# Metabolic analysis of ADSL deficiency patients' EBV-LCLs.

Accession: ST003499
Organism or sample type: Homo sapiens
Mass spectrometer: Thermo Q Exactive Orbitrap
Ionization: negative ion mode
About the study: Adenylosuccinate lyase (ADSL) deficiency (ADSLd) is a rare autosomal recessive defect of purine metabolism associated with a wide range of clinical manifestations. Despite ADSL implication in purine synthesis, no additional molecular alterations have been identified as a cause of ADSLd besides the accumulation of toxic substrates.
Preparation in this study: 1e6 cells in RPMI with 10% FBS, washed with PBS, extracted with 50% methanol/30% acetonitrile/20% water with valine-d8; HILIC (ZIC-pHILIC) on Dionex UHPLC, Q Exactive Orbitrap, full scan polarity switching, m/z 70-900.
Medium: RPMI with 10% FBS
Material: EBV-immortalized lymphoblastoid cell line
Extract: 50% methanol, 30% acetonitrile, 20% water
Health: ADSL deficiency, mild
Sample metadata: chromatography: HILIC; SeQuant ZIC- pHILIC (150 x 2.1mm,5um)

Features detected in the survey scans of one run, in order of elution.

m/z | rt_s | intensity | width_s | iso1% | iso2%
125.900 | 1182 | 1.3e5 | 14 | - | -
122.994 | 1182 | 7.6e4 | 8 | - | -
255.901 | 1182 | 5.4e4 | 41 | - | -
125.900 | 1187 | 1.1e5 | 17 | - | -
73.030 | 1188 | 3.5e5 | 6 | - | -
94.964 | 1188 | 7.0e4 | 152 | - | -
235.954 | 1188 | 5.0e4 | 51 | - | -
98.025 | 1189 | 3.3e5 | 31 | - | -
328.879 | 1189 | 1.9e5 | 283 | - | -
341.869 | 1189 | 5.9e4 | 46 | - | -
180.958 | 1191 | 7.9e4 | 158 | - | -
73.030 | 1192 | 3.6e5 | 10 | - | -
196.936 | 1196 | 8.6e4 | 159 | - | -
105.936 | 1200 | 4.2e5 | 14 | - | -
219.186 | 1200 | 6.6e4 | 15 | - | -
74.994 | 1201 | 1.9e5 | 166 | - | -
246.930 | 1201 | 6.8e4 | 166 | - | -
117.929 | 1202 | 5.6e5 | 5 | - | -
195.906 | 1202 | 4.6e5 | 5 | - | -
80.012 | 1202 | 3.0e5 | 63 | - | -
114.934 | 1202 | 2.5e5 | 5 | - | -
118.927 | 1202 | 1.5e5 | 5 | - | -
192.911 | 1202 | 1.3e5 | 5 | - | -
99.926 | 1202 | 1.0e5 | 6 | - | -
78.959 | 1202 | 1.0e5 | 189 | - | -
196.903 | 1202 | 9.5e4 | 5 | - | -
272.883 | 1202 | 9.2e4 | 5 | - | -
91.040 | 1206 | 3.1e5 | 214 | - | -
156.943 | 1207 | 5.9e5 | 28 | - | -
134.961 | 1209 | 2.5e5 | 116 | - | -
105.936 | 1215 | 3.9e5 | 24 | - | -
101.024 | 1215 | 3.4e5 | 40 | - | -
115.040 | 1216 | 3.9e5 | 198 | - | -
125.900 | 1219 | 1.1e5 | 19 | - | -
219.167 | 1219 | 6.4e4 | 22 | - | -
115.004 | 1219 | 5.3e4 | 35 | - | -
138.020 | 1224 | 6.6e5 | 28 | - | -
73.030 | 1224 | 3.7e5 | 35 | - | -
266.929 | 1225 | 5.7e4 | 165 | - | -
308.883 | 1225 | 5.2e4 | 93 | - | -
123.946 | 1226 | 1.8e5 | 8 | - | -
114.934 | 1226 | 9.3e4 | 5 | - | -
219.186 | 1228 | 8.9e4 | 43 | - | -
114.938 | 1229 | 8.2e4 | 18 | - | -
114.952 | 1229 | 7.0e4 | 114 | - | -
194.952 | 1229 | 4.8e4 | 65 | - | -
102.020 | 1230 | 6.2e4 | 116 | - | -
115.004 | 1232 | 5.2e4 | 45 | - | -
172.970 | 1234 | 1.1e5 | 163 | - | -
114.938 | 1234 | 8.9e4 | 5 | - | -
73.030 | 1237 | 3.8e5 | 9 | - | -
120.972 | 1238 | 3.3e5 | 165 | - | -
175.061 | 1238 | 1.7e5 | 58 | - | -
147.030 | 1238 | 1.5e5 | 64 | - | -
125.900 | 1238 | 1.2e5 | 26 | - | -
114.938 | 1238 | 8.8e4 | 5 | - | -
188.093 | 1238 | 8.1e4 | 48 | - | -
191.056 | 1238 | 8.1e4 | 56 | - | -
193.072 | 1241 | 1.1e5 | 63 | - | -
133.014 | 1241 | 4.9e4 | 69 | - | -
219.167 | 1242 | 5.9e4 | 14 | - | -
256.891 | 1242 | 5.2e4 | 65 | - | -
189.077 | 1242 | 4.8e4 | 37 | - | -
114.938 | 1243 | 7.8e4 | 9 | - | -
219.164 | 1243 | 7.7e4 | 42 | - | -
262.145 | 1243 | 5.3e4 | 79 | - | -
168.961 | 1243 | 5.2e4 | 112 | - | -
156.943 | 1246 | 5.8e5 | 46 | - | -
118.009 | 1246 | 6.7e4 | 154 | - | -
84.009 | 1247 | 6.0e5 | 9 | - | -
73.030 | 1247 | 3.7e5 | 13 | - | -
134.961 | 1247 | 2.5e5 | 54 | - | -
191.020 | 1247 | 1.7e5 | 162 | - | -
80.965 | 1248 | 2.3e5 | 102 | - | -
288.887 | 1249 | 9.1e4 | 77 | - | -
164.939 | 1249 | 5.6e4 | 64 | - | -
101.024 | 1251 | 3.2e5 | 18 | - | -
84.009 | 1252 | 6.0e5 | 5 | - | -
125.900 | 1252 | 1.0e5 | 5 | - | -
114.938 | 1252 | 8.8e4 | 5 | - | -
219.186 | 1253 | 7.5e4 | 21 | - | -
117.929 | 1255 | 2.4e5 | 6 | - | -
195.906 | 1255 | 2.4e5 | 27 | - | -
80.917 | 1255 | 2.1e5 | 51 | - | -
123.946 | 1255 | 2.0e5 | 5 | - | -
114.934 | 1255 | 1.1e5 | 5 | - | -
192.911 | 1255 | 8.0e4 | 22 | - | -
196.903 | 1255 | 7.1e4 | 9 | - | -
122.994 | 1255 | 5.1e4 | 31 | - | -
118.927 | 1255 | 4.8e4 | 6 | - | -
84.009 | 1256 | 5.9e5 | 6 | - | -
96.977 | 1258 | 1.9e5 | 91 | - | -
125.900 | 1258 | 1.1e5 | 9 | - | -
73.030 | 1260 | 3.7e5 | 10 | - | -
114.938 | 1260 | 6.0e4 | 24 | - | -
105.936 | 1261 | 4.3e5 | 10 | - | -
84.009 | 1262 | 5.9e5 | 6 | - | -
80.917 | 1262 | 3.0e5 | 10 | - | -
272.883 | 1266 | 9.3e4 | 20 | - | -
123.946 | 1266 | 9.0e4 | 6 | - | -
80.012 | 1267 | 2.5e5 | 19 | - | -
105.936 | 1269 | 5.8e5 | 8 | - | -
190.016 | 1269 | 6.7e4 | 13 | - | -
98.025 | 1270 | 3.3e5 | 55 | - | -
91.040 | 1270 | 3.3e5 | 6 | - | -
80.917 | 1271 | 3.6e5 | 9 | - | -
200.986 | 1271 | 7.3e4 | 61 | - | -
125.900 | 1272 | 1.4e5 | 13 | - | -
73.030 | 1274 | 3.8e5 | 11 | - | -
78.919 | 1275 | 3.5e5 | 51 | - | -
219.167 | 1275 | 7.2e4 | 9 | - | -
235.121 | 1275 | 4.9e4 | 33 | - | -
146.966 | 1278 | 3.0e5 | 131 | - | -
125.900 | 1278 | 1.5e5 | 6 | - | -
80.917 | 1280 | 4.0e5 | 17 | - | -
142.917 | 1281 | 2.5e5 | 46 | - | -
219.186 | 1281 | 8.2e4 | 11 | - | -
91.040 | 1284 | 2.9e5 | 8 | - | -
94.993 | 1285 | 6.4e5 | 14 | - | -
125.900 | 1285 | 1.8e5 | 8 | - | -
126.905 | 1286 | 2.0e5 | 32 | - | -
73.030 | 1288 | 4.2e5 | 14 | - | -
219.186 | 1288 | 8.9e4 | 8 | - | -
76.970 | 1292 | 1.8e5 | 173 | - | -
125.900 | 1292 | 1.4e5 | 9 | - | -
98.025 | 1294 | 3.7e5 | 81 | - | -
94.993 | 1295 | 5.7e5 | 9 | - | -
143.916 | 1295 | 4.7e5 | 5 | - | -
195.906 | 1295 | 2.9e5 | 5 | - | -
117.929 | 1295 | 2.3e5 | 5 | - | -
99.926 | 1295 | 1.9e5 | 5 | - | -
123.946 | 1295 | 1.9e5 | 10 | - | -
272.884 | 1295 | 1.5e5 | 5 | - | -
192.911 | 1295 | 9.3e4 | 10 | - | -
114.934 | 1295 | 9.0e4 | 5 | - | -
196.903 | 1295 | 8.1e4 | 6 | - | -
219.186 | 1295 | 7.9e4 | 6 | - | -
370.873 | 1295 | 6.6e4 | 99 | - | -
73.030 | 1297 | 4.3e5 | 11 | - | -
80.917 | 1299 | 3.6e5 | 15 | - | -
125.900 | 1299 | 1.5e5 | 8 | - | -
337.907 | 1299 | 8.0e4 | 31 | - | -
93.019 | 1307 | 7.6e4 | 183 | - | -
73.030 | 1308 | 4.1e5 | 9 | - | -
219.187 | 1311 | 8.9e4 | 25 | - | -
219.167 | 1312 | 8.8e4 | 62 | - | -
291.896 | 1313 | 1.1e5 | 125 | - | -
78.919 | 1314 | 3.1e5 | 92 | - | -
80.917 | 1316 | 3.4e5 | 32 | - | -
99.926 | 1316 | 9.1e4 | 18 | - | -
222.765 | 1319 | 5.4e5 | 9 | - | -
178.815 | 1319 | 4.8e5 | 9 | - | -
224.763 | 1319 | 3.8e5 | 13 | - | -
220.767 | 1319 | 2.3e5 | 13 | - | -
132.868 | 1319 | 1.3e5 | 6 | - | -
226.761 | 1319 | 1.2e5 | 8 | - | -
226.883 | 1319 | 9.2e4 | 13 | - | -
134.865 | 1319 | 8.0e4 | 8 | - | -
125.900 | 1321 | 1.8e5 | 50 | - | -
417.856 | 1323 | 5.4e4 | 84 | - | -
94.993 | 1327 | 3.1e5 | 10 | - | -
364.874 | 1327 | 7.6e4 | 85 | - | -
195.906 | 1328 | 2.4e5 | 5 | - | -
117.929 | 1328 | 1.3e5 | 8 | - | -
272.884 | 1328 | 1.2e5 | 5 | - | -
219.186 | 1328 | 9.2e4 | 9 | - | -
118.918 | 1328 | 5.3e4 | 6 | - | -
166.040 | 1328 | 4.9e4 | 81 | - | -
80.012 | 1332 | 3.4e5 | 72 | - | -
129.056 | 1333 | 3.8e5 | 410 | - | -
219.186 | 1335 | 9.5e4 | 6 | - | -
500.815 | 1336 | 7.1e4 | 95 | - | -
219.207 | 1336 | 5.6e4 | 8 | - | -
94.993 | 1339 | 2.8e5 | 5 | - | -
219.190 | 1339 | 4.8e4 | 22 | - | -
73.030 | 1340 | 4.2e5 | 38 | - | -
125.900 | 1341 | 1.9e5 | 22 | - | -
114.056 | 1344 | 3.1e5 | 46 | - | -
123.902 | 1346 | 5.8e5 | 145 | - | -
115.040 | 1347 | 3.9e5 | 46 | - | -
142.051 | 1347 | 1.3e5 | 66 | - | -
96.970 | 1349 | 6.2e5 | 14 | - | -
80.965 | 1349 | 2.8e5 | 99 | - | -
344.877 | 1350 | 1.0e5 | 93 | - | -
126.905 | 1353 | 2.4e5 | 94 | - | -
73.030 | 1356 | 4.3e5 | 22 | - | -
80.917 | 1358 | 3.1e5 | 32 | - | -
215.838 | 1358 | 1.1e5 | 104 | - | -
114.936 | 1360 | 9.3e4 | 8 | - | -
219.167 | 1363 | 9.3e4 | 13 | - | -
125.900 | 1364 | 1.8e5 | 8 | - | -
94.993 | 1365 | 1.9e5 | 10 | - | -
125.900 | 1373 | 1.8e5 | 11 | - | -
107.934 | 1374 | 4.7e5 | 187 | - | -
397.860 | 1374 | 7.6e4 | 66 | - | -
96.970 | 1375 | 5.9e5 | 19 | - | -
94.993 | 1377 | 1.7e5 | 6 | - | -
219.210 | 1379 | 5.5e4 | 29 | - | -
73.030 | 1381 | 4.4e5 | 10 | - | -
98.025 | 1381 | 3.6e5 | 17 | - | -
219.187 | 1381 | 1.1e5 | 62 | - | -
114.936 | 1381 | 8.4e4 | 42 | - | -
219.185 | 1382 | 9.6e4 | 60 | - | -
219.190 | 1382 | 5.4e4 | 20 | - | -
96.970 | 1383 | 5.7e5 | 22 | - | -
144.975 | 1384 | 6.6e5 | 11 | - | -
219.141 | 1384 | 5.3e4 | 98 | - | -
102.056 | 1386 | 6.3e5 | 97 | - | -
125.900 | 1386 | 2.0e5 | 18 | - | -
73.030 | 1387 | 4.6e5 | 8 | - | -
98.025 | 1388 | 3.9e5 | 10 | - | -
122.994 | 1391 | 5.2e4 | 22 | - | -
142.051 | 1394 | 1.3e5 | 14 | - | -
80.917 | 1397 | 2.7e5 | 15 | - | -
73.030 | 1398 | 4.4e5 | 48 | - | -
219.167 | 1400 | 8.9e4 | 46 | - | -
125.900 | 1401 | 2.0e5 | 24 | - | -
90.971 | 1403 | 6.3e5 | 24 | - | -
144.975 | 1406 | 6.5e5 | 28 | - | -
96.970 | 1406 | 5.1e5 | 13 | - | -
142.051 | 1410 | 1.3e5 | 15 | - | -
114.936 | 1411 | 7.7e4 | 19 | - | -
123.902 | 1415 | 5.9e5 | 20 | - | -
96.970 | 1421 | 4.9e5 | 15 | - | -
114.936 | 1421 | 8.1e4 | 10 | - | -
125.900 | 1422 | 1.9e5 | 9 | - | -
142.051 | 1424 | 1.2e5 | 17 | - | -
219.143 | 1424 | 6.2e4 | 20 | - | -
80.917 | 1428 | 2.6e5 | 25 | - | -
144.975 | 1430 | 6.1e5 | 18 | - | -
219.167 | 1430 | 9.3e4 | 18 | - | -
96.970 | 1431 | 4.6e5 | 33 | - | -
90.971 | 1434 | 5.2e5 | 13 | - | -
114.056 | 1434 | 3.3e5 | 81 | - | -
94.993 | 1434 | 1.0e5 | 33 | - | -
114.936 | 1435 | 8.1e4 | 10 | - | -
125.900 | 1436 | 1.9e5 | 19 | - | -
90.971 | 1442 | 5.2e5 | 8 | - | -
98.025 | 1442 | 4.0e5 | 52 | 5 | -
114.936 | 1443 | 7.8e4 | 9 | - | -
125.900 | 1445 | 1.7e5 | 13 | - | -
142.051 | 1447 | 1.3e5 | 19 | - | -
90.971 | 1449 | 5.3e5 | 5 | - | -
219.186 | 1449 | 1.0e5 | 24 | - | -
114.936 | 1452 | 8.4e4 | 9 | - | -
115.040 | 1456 | 4.1e5 | 122 | - | -
90.971 | 1457 | 4.8e5 | 9 | - | -
125.900 | 1457 | 2.0e5 | 15 | - | -
144.975 | 1458 | 6.1e5 | 39 | - | -
142.051 | 1461 | 1.1e5 | 9 | - | -
98.025 | 1462 | 3.9e5 | 51 | - | -
90.971 | 1466 | 4.8e5 | 10 | - | -
125.900 | 1471 | 1.9e5 | 13 | - | -
142.051 | 1471 | 1.1e5 | 6 | - | -
103.999 | 1472 | 3.5e5 | 95 | - | -
122.994 | 1472 | 4.8e4 | 52 | - | -
195.906 | 1473 | 1.9e5 | 5 | - | -
117.929 | 1473 | 1.8e5 | 5 | - | -
143.916 | 1473 | 1.5e5 | 6 | - | -
272.883 | 1473 | 1.0e5 | 6 | - | -
219.209 | 1473 | 5.6e4 | 25 | - | -
73.030 | 1477 | 4.4e5 | 47 | - | -
142.051 | 1478 | 1.2e5 | 23 | - | -
107.934 | 1480 | 4.0e5 | 47 | - | -
125.900 | 1490 | 1.8e5 | 17 | - | -
103.999 | 1491 | 3.9e5 | 18 | - | -
144.975 | 1492 | 5.8e5 | 14 | - | -
